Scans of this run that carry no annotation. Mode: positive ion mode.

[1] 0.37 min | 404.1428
136.062   100.00
137.046   65.92
268.104   21.29

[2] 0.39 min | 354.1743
120.059   100.00
237.095   66.26
118.086   64.79
118.043   42.60
86.096   4.44

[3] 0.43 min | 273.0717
120.059   100.00
118.043   66.85
237.095   35.21

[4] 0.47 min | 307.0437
307.043   100.00
175.001   56.15
118.043   15.72
174.038   6.32
152.030   6.28
87.929   4.81
136.181   4.12
81.885   3.58

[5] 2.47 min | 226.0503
226.050   100.00
106.998   85.74
118.043   63.43
138.970   48.24
162.008   25.02
87.079   19.08
84.960   12.28
143.997   11.02
78.967   9.25
75.027   7.67
166.047   6.13
110.939   5.16
198.019   4.23
86.071   4.22

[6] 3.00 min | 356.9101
90.977   100.00
220.935   81.64
288.922   41.85

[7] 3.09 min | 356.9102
90.977   100.00
220.935   82.86
288.922   37.23

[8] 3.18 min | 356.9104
90.977   100.00
220.935   80.66
288.922   33.30

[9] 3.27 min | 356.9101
90.977   100.00
220.935   73.97
288.922   34.08

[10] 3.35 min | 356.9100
90.977   100.00
220.935   78.03
288.922   31.32

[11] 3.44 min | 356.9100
90.977   100.00
220.935   76.71
288.922   36.25
158.964   5.47

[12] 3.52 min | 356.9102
90.977   100.00
220.935   83.98
288.922   28.52
158.964   4.04

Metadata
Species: Tunicata
Acquired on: 6545 Q-TOF LC/MS
Preparation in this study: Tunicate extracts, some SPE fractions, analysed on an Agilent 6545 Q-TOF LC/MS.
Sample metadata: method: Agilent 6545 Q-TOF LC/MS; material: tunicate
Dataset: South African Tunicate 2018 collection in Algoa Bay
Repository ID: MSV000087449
